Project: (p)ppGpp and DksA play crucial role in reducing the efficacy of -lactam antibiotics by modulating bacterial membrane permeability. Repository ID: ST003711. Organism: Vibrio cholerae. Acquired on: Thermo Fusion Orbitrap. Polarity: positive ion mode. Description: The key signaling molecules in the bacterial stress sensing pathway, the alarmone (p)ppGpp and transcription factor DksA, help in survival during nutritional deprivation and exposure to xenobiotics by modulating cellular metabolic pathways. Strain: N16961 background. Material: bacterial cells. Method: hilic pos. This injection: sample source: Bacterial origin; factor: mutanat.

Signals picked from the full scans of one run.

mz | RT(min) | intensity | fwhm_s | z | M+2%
717.3989 | 22.20 | 4.7e3 | 32 | - | -
226.1591 | 22.20 | 4.7e3 | 27 | - | -
538.1626 | 22.20 | 4.6e3 | 55 | - | -
583.5103 | 22.22 | 5.0e3 | 20 | - | -
873.4778 | 22.25 | 4.8e3 | 41 | - | -
306.2720 | 22.28 | 5.2e3 | 41 | - | -
682.4873 | 22.28 | 4.8e3 | 19 | - | -
372.3191 | 22.31 | 5.4e3 | 35 | - | -
933.3075 | 22.31 | 4.7e3 | 16 | - | -
276.2534 | 22.34 | 6.6e3 | 44 | - | -
314.7988 | 22.34 | 5.7e3 | 23 | - | -
973.1695 | 22.34 | 5.7e3 | 41 | - | -
263.2493 | 22.34 | 5.7e3 | 55 | - | -
936.2662 | 22.37 | 5.9e3 | 87 | - | -
207.1591 | 22.37 | 4.8e3 | 35 | - | -
567.5364 | 22.40 | 6.2e3 | 140 | - | -
966.2170 | 22.40 | 5.6e3 | 46 | - | -
706.3538 | 22.43 | 5.4e3 | 18 | - | -
721.3931 | 22.46 | 6.6e3 | 119 | - | -
127.1231 | 22.46 | 4.5e3 | 18 | - | -
752.3326 | 22.46 | 4.4e3 | 18 | - | -
235.1904 | 22.49 | 4.6e3 | 23 | - | -
867.4864 | 22.52 | 5.5e3 | 28 | - | -
151.0966 | 22.52 | 5.2e3 | 9 | - | -
112.0758 | 22.58 | 5.7e3 | 12 | - | -
473.2648 | 22.61 | 6.8e3 | 32 | - | -
286.2378 | 22.61 | 5.1e3 | 25 | - | -
98.0714 | 22.61 | 4.5e3 | 11 | - | -
649.4581 | 22.61 | 4.5e3 | 20 | - | -
799.7428 | 22.64 | 5.8e3 | 37 | - | -
200.1839 | 22.67 | 4.5e3 | 14 | - | -
434.3127 | 22.70 | 3.2e4 | 14 | - | -
525.2809 | 22.70 | 5.4e3 | 16 | - | -
221.1384 | 22.73 | 4.7e3 | 129 | - | -
760.2197 | 22.79 | 4.8e3 | 21 | - | -
133.0860 | 22.79 | 4.7e3 | 14 | - | -
